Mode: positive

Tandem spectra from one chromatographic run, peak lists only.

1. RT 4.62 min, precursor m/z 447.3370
strong (>30%): 93.076 95.087 105.075 107.090 119.092 131.091 143.092 145.106 157.106 173.138 185.136 237.175
medium (5-30%): 79.058 133.104 135.121 147.120 183.121 197.140

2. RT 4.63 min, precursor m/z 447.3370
strong (>30%): 119.091 128.063 129.074 131.091 133.109 143.090 145.107 147.124 154.086 157.106 159.120 169.106 171.123 183.121 197.140 207.126 209.140 347.825

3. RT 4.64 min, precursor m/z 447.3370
strong (>30%): 91.055 93.075 95.089 105.074 119.091 131.090 133.108 143.092 145.104 147.124 169.107 185.141
medium (5-30%): 81.074 117.076 159.124 171.121 199.150 347.826

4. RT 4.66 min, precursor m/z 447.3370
strong (>30%): 91.060 93.074 105.074 107.089 119.090 121.104 129.077 131.093 133.107 143.094 145.107 157.108 159.124 171.123 183.124 185.139 197.139 347.827

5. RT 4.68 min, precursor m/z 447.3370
strong (>30%): 131.090 143.091 145.106 157.108 171.124 185.138 187.159 197.137 209.138
medium (5-30%): 128.067 133.105 147.119 155.087 158.111 183.122 184.126 196.134 265.208

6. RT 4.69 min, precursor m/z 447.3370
strong (>30%): 79.058 91.060 93.075 105.075 109.103 119.090 121.106 131.091 133.107 143.090 145.105 157.105 159.121 183.123 185.138 199.153 211.154 251.185

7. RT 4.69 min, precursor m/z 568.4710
strong (>30%): 102.095 123.119 311.302 368.362
medium (5-30%): 79.056 81.075 95.090 128.116 135.087 173.100 212.247 312.304 369.365 449.200
weak (<5%): 107.053 370.373 469.335 470.337

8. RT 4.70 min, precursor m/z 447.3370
strong (>30%): 119.090 131.090 133.104 141.073 143.091 145.106 147.124 159.121 183.119 195.124
medium (5-30%): 117.074 142.082 156.098 157.108 169.105 171.125 185.138 209.135

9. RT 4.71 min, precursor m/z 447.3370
strong (>30%): 91.058 93.073 95.089 105.074 107.090 117.074 119.090 131.090 133.106 143.092 145.107 157.109 183.125 185.139 209.138
medium (5-30%): 159.123 197.139 347.822

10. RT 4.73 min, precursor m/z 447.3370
strong (>30%): 81.071 91.059 93.073 95.090 105.074 107.090 119.091 131.090 133.106 143.090 145.107 147.120 159.123 171.124 183.121 185.137 209.139 347.827

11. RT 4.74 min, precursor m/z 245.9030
strong (>30%): 70.070 124.092
medium (5-30%): 84.047 107.048 115.057 119.924 120.956 130.915 132.909 138.971 147.916 148.095 149.096 149.911 150.948 167.924 203.098 219.108

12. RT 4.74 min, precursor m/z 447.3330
strong (>30%): 119.092 131.091 133.107 143.089 145.107 183.125 185.136 211.154
medium (5-30%): 105.073 128.066 142.083 147.122 155.089 157.108 159.126 171.123 197.139 199.155

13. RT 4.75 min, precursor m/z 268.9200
strong (>30%): 140.054 167.067 185.080
medium (5-30%): 60.991 98.065 107.074 112.008 112.087 113.040 135.120 138.970 140.917 159.125 165.049 171.125 181.110 229.096 256.098

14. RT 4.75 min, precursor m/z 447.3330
strong (>30%): 91.059 93.074 95.090 105.074 107.090 119.089 131.090 133.108 143.089 144.094 145.106 147.120 157.108 171.123 173.144 183.117 197.138 237.172

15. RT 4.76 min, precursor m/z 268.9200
strong (>30%): 140.053 167.066
medium (5-30%): 185.076
weak (<5%): 165.076 166.058 176.960 196.104 209.080

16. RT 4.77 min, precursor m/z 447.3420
strong (>30%): 93.073 105.073 107.090 117.075 119.089 131.091 133.106 143.093 145.106 155.092 157.107 159.118 171.123 173.136 183.126 195.125 197.136 209.140

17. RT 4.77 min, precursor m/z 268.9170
strong (>30%): 140.053 167.065
medium (5-30%): 142.078 185.076
weak (<5%): 77.042 115.057 130.065 141.048 145.113 153.070 171.970 180.927 182.100 187.151 192.905 197.133 198.942 219.935

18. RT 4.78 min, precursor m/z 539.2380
strong (>30%): 117.059 173.101 184.193 479.223 539.236
medium (5-30%): 91.062 105.075 131.056 136.063 167.063 183.101 465.194 466.203 467.770 476.337 479.200 480.227 485.776

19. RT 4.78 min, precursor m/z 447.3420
strong (>30%): 91.059 93.074 95.091 105.074 107.089 119.093 131.090 133.108 143.090 145.107 147.119 157.106 159.124 169.106 171.113 185.142 195.122 347.828

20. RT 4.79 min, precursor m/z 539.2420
strong (>30%): 173.102 479.212 480.215
medium (5-30%): 117.058 131.074 143.098 145.069 158.069 163.057 191.115 281.121 363.046 369.194 376.040 452.768 465.198 466.200 474.822

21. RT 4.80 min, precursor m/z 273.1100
strong (>30%): 140.054 167.066
medium (5-30%): 141.057 168.070 185.077
weak (<5%): 113.041 130.914 166.061 267.829 273.111

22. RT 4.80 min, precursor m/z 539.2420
strong (>30%): 117.057 131.077 173.099 479.217 539.236
medium (5-30%): 135.090 156.083 174.107 231.114 251.132 281.258 305.093 379.212 405.189 465.188 467.765 469.763 480.206

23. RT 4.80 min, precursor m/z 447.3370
strong (>30%): 91.059 93.074 105.075 107.091 119.090 131.091 133.106 145.107 157.106 159.121 169.104 183.125 185.138 223.152
medium (5-30%): 79.059 181.106 211.154 213.163

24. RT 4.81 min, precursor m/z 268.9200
strong (>30%): 140.053 167.067
medium (5-30%): 129.080 176.226 185.075
weak (<5%): 70.067 79.063 81.075 124.034 130.912 136.066 141.822 148.095 167.089 180.917 192.908 198.933 223.152

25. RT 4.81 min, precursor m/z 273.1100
strong (>30%): 140.054 167.065
medium (5-30%): 168.067 185.076
weak (<5%): 131.093 131.926 141.054 198.937 219.110

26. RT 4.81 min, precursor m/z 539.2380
strong (>30%): 173.102 465.210 479.214 539.231
medium (5-30%): 117.058 117.074 119.093 131.077 135.083 142.081 175.155 183.059 202.125 202.974 335.074 456.817 466.210 480.225

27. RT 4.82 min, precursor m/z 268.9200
strong (>30%): 140.055 167.064
medium (5-30%): 143.090 163.882 169.100 180.926 184.120 185.078
weak (<5%): 97.069 113.038 117.071 120.956 148.093 166.064 199.104 200.933 225.080 241.966

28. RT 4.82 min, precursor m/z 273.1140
strong (>30%): 140.056 167.065
medium (5-30%): 113.042 130.904 141.057 167.110 168.072 185.076
weak (<5%): 99.087 148.911 149.925 150.919 165.929 167.092 182.102 242.155 271.128

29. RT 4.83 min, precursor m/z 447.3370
strong (>30%): 79.056 91.058 93.073 95.089 105.074 107.088 117.073 119.090 131.089 133.104 143.089 145.107 147.120 159.121 171.121 183.122 185.138
medium (5-30%): 347.826

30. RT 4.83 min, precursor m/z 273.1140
strong (>30%): 140.055 167.066
medium (5-30%): 130.912 131.921 132.908 141.060 147.915 150.918 165.931 166.058 168.067 171.109 185.076 186.082
weak (<5%): 121.089 157.098 187.909 228.184

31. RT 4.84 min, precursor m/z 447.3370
strong (>30%): 91.059 93.074 105.073 107.089 117.075 119.089 121.107 131.090 133.106 143.089 145.107 159.122 171.123 173.141 183.123 185.140 197.140
medium (5-30%): 95.089

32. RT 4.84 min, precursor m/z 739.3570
strong (>30%): 739.362
weak (<5%): 180.098 197.132 218.136 250.128 255.183 289.154 315.883 332.130 345.139 365.148 403.717 460.234 463.847 497.302 500.186 508.214 733.485

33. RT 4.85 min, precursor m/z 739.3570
strong (>30%): 739.362
weak (<5%): 91.058 183.119 193.061 197.132 216.103 367.147 368.192 449.984 459.074 593.269 616.387 637.500 649.287 651.341 665.326 668.712 675.178

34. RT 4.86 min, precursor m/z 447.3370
strong (>30%): 93.074 105.075 117.074 119.090 129.073 131.092 133.106 143.090 145.107 157.109 159.124 171.123 183.121 185.135 195.120 197.136 209.139 447.331

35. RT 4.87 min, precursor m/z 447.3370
strong (>30%): 79.057 93.074 105.074 107.092 119.092 133.106 143.090 145.106 155.090 157.106 183.122 187.151 197.139 211.156 347.827
medium (5-30%): 95.087 159.121 199.157

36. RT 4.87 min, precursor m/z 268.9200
strong (>30%): 156.090 157.095 170.102 171.109
medium (5-30%): 69.938 80.048 100.082 117.079 126.093 140.056 141.073 163.140 167.062 172.080 172.121 180.926 184.112 210.136

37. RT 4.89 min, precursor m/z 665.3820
strong (>30%): 441.324 485.317 621.402 665.386
medium (5-30%): 141.069 203.060 283.052 389.242 442.461 443.103 443.349 486.315 487.322 603.388 604.372 622.398 647.365 648.381

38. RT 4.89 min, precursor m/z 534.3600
strong (>30%): 137.072 534.366
medium (5-30%): 308.129
weak (<5%): 138.078 144.018 210.152 248.103 266.118 292.095 355.078 383.931 392.280 396.810 420.276 421.293 456.786 474.818 475.811

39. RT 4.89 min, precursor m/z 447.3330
strong (>30%): 91.058 93.072 95.091 105.073 109.105 117.072 119.089 120.090 131.091 133.106 143.091 145.106 171.125 173.139 181.107 183.122 185.137 197.138

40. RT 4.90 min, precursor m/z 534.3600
strong (>30%): 137.071 534.365
medium (5-30%): 266.119 290.116 392.286 420.278 437.314
weak (<5%): 109.089 125.016 150.059 152.031 194.036 248.106 291.122 308.128 317.267 474.809 516.337

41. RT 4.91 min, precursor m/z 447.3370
strong (>30%): 91.060 93.073 95.088 105.073 107.088 119.091 131.090 133.104 141.076 143.090 145.106 159.123 197.140 211.153
medium (5-30%): 173.138 183.122 185.137 195.121

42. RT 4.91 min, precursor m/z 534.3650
strong (>30%): 534.364
medium (5-30%): 137.073 308.134 309.125
weak (<5%): 125.029 154.017 248.111 266.121 267.119 290.107 290.133 332.130 389.107 392.279 420.273 421.287 456.806 474.802

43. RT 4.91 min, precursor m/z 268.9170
strong (>30%): 156.085 170.102 171.108
medium (5-30%): 80.055 108.081 109.071 112.956 142.077 157.095 167.078 169.098 172.092 184.115 186.096 198.932 209.086 212.880 244.186

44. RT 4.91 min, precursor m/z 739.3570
strong (>30%): 739.359
medium (5-30%): 577.683
weak (<5%): 122.102 129.073 135.089 138.122 138.993 318.051 372.657 376.060 400.266 479.113 512.189 538.328 566.412 571.270 574.205 649.137

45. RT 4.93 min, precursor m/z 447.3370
strong (>30%): 129.072 130.081 131.090 133.105 143.090 145.106 147.123 155.090 159.119 169.107 181.108 185.135 197.140 199.152 209.138 211.156 237.173 347.825

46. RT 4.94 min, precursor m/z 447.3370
strong (>30%): 91.058 93.075 95.089 105.075 107.091 119.089 131.090 133.107 143.089 145.103 147.121 157.106 159.121 171.121 183.123 185.139 239.191 347.827

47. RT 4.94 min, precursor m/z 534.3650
strong (>30%): 534.367
medium (5-30%): 137.076 308.128 474.824 476.820
weak (<5%): 99.086 102.092 133.072 172.106 211.126 290.105 290.123 326.153 420.282 456.807 474.789 475.829 490.328

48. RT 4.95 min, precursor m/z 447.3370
strong (>30%): 117.075 128.066 129.072 131.090 133.105 143.091 145.107 155.093 157.106 169.107 171.122 173.139 181.102 183.126 185.137 195.121 199.156 447.334

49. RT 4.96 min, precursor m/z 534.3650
strong (>30%): 137.074 534.365
medium (5-30%): 290.119 308.130
weak (<5%): 114.091 123.094 211.150 230.108 248.109 249.092 254.083 272.185 315.240 392.290 393.242 420.282 421.287 494.731

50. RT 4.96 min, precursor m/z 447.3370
strong (>30%): 91.059 93.074 95.089 105.074 107.089 119.090 121.105 129.075 131.089 133.106 143.090 145.105 157.106 159.124 171.122 173.136 195.125 347.827

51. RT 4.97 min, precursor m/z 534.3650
strong (>30%): 137.072 534.365
medium (5-30%): 248.110 308.129 392.289
weak (<5%): 126.093 152.038 249.095 266.119 270.894 290.106 290.125 309.140 420.279 421.284 437.298 456.809 465.762

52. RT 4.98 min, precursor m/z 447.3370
strong (>30%): 91.058 93.073 105.075 107.091 119.089 129.074 133.106 145.105 147.120 159.119 171.122 185.138 197.137 209.138
medium (5-30%): 115.052 131.090 161.140 183.124

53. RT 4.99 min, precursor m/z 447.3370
strong (>30%): 81.075 91.058 93.073 105.073 119.089 129.073 131.089 143.092 145.106 149.139 155.089 159.123 171.121 183.122 185.142
medium (5-30%): 79.059 107.091 197.138

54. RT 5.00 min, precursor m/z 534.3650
strong (>30%): 534.362
medium (5-30%): 137.073 308.128 392.287
weak (<5%): 138.069 152.037 161.074 194.049 248.106 266.118 290.121 291.151 309.140 393.279 420.264 420.284 423.734 516.351

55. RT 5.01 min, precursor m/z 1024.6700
strong (>30%): 86.100 199.187 201.130 227.182 229.125 245.196 322.211 328.192 340.220 342.213 441.281 453.309 471.320 584.400 685.469
medium (5-30%): 228.188 423.270 566.395

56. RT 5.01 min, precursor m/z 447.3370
strong (>30%): 91.058 93.075 105.074 107.089 117.077 119.089 131.091 133.105 135.118 145.107 157.108 159.124 169.110 171.123 183.121 185.139 187.154 197.140

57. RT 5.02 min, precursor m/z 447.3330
strong (>30%): 91.059 93.073 95.090 105.073 117.073 119.090 130.079 131.090 133.104 143.089 145.106 155.091 169.103 183.122 185.139 195.123 197.140 199.154

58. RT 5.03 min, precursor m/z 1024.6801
strong (>30%): 86.103 185.171 199.187 201.130 227.182 229.125 245.193 322.208 328.195 340.220 342.213 435.296 441.281 453.302 685.462
medium (5-30%): 395.273 471.326 566.394

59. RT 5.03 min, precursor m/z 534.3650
strong (>30%): 137.073 534.366
medium (5-30%): 138.075 392.279 420.277
weak (<5%): 103.062 152.117 194.046 195.122 266.119 267.133 290.122 308.117 308.145 309.125 456.802 474.842 516.867

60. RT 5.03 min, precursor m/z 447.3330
strong (>30%): 81.072 91.060 93.074 95.090 105.074 119.090 131.089 133.105 143.091 145.105 157.107 159.123 171.122 183.122 197.139
medium (5-30%): 117.076 147.122 169.106

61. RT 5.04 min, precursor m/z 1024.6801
strong (>30%): 86.101 201.130 227.183 229.125 245.196 322.208 328.203 340.219 342.217 435.298 453.304 584.408 667.449
medium (5-30%): 132.106 199.181 358.228 360.225 585.415

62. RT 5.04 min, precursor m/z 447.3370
strong (>30%): 117.075 119.088 129.073 131.090 133.106 143.091 145.106 157.107 159.122 171.122 183.121 185.141 195.123 347.823
medium (5-30%): 147.121 173.140 181.103 264.177

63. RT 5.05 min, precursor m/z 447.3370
strong (>30%): 91.060 93.074 105.075 107.090 117.074 119.090 121.103 129.076 131.090 133.105 143.089 145.104 159.122 169.108 183.124 185.139 197.143 211.151

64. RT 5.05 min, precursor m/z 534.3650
strong (>30%): 137.074 534.363
medium (5-30%): 290.120 420.290
weak (<5%): 137.112 167.130 200.117 205.189 230.112 248.109 250.101 266.119 308.134 311.140 339.124 392.291 393.384 456.807

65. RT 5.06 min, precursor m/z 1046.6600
strong (>30%): 1046.662
medium (5-30%): 707.451 933.560 934.566
weak (<5%): 350.183 375.271 391.284 481.262 594.363 595.369 680.325 708.453 730.481 731.490 802.460 903.615 934.626 935.573

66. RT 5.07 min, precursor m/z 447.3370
strong (>30%): 91.058 93.074 95.090 105.075 107.090 117.072 119.089 131.091 143.090 145.107 147.119 157.107 169.107 171.121 183.123 195.121 197.138 347.828

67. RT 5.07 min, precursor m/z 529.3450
strong (>30%): 203.061 457.288 529.351
medium (5-30%): 200.109 204.132 247.989 295.239 376.067 451.305
weak (<5%): 115.082 119.084 128.058 290.200 312.817 357.810 466.278 481.716 518.565

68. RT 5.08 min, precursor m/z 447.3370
strong (>30%): 91.055 93.074 95.090 105.074 119.089 121.105 131.089 133.106 143.093 145.107 157.108 159.124 169.107 170.114 171.122 183.124 185.137 223.156

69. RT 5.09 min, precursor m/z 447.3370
strong (>30%): 91.059 93.074 95.089 105.074 107.091 119.090 131.090 143.092 145.106 159.123 171.122 185.136
medium (5-30%): 133.105 157.108 181.108 183.122 197.139 347.827

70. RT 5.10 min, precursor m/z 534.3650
strong (>30%): 137.073 534.368
medium (5-30%): 138.077 308.132 420.285 490.798
weak (<5%): 70.070 79.055 95.091 137.150 147.053 200.114 249.083 290.120 393.273 431.123 456.807 474.812

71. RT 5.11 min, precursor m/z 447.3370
strong (>30%): 119.091 131.089 133.108 143.090 145.107 147.122 155.090 157.106 159.122 169.106 171.122 173.136 183.125 209.140 347.819
medium (5-30%): 117.071 187.156 212.160

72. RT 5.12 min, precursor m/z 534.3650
strong (>30%): 137.074 534.368
medium (5-30%): 191.155 200.075 233.147 277.234 308.131 323.255 331.933 392.283 393.283 420.281 449.314 456.799 457.804 469.105 474.826 493.337

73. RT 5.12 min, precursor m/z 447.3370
strong (>30%): 91.059 93.075 105.076 119.091 131.089 143.092 145.104 147.123 157.108 159.122 171.123 183.123 185.139 195.123 197.136 199.152 209.134 223.152

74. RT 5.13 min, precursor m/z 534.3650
strong (>30%): 137.073 361.251 534.361
medium (5-30%): 133.071 137.084 166.113 203.103 212.077 290.121 308.128 314.348 384.214 392.291 420.277 456.809 456.826 474.829 476.810
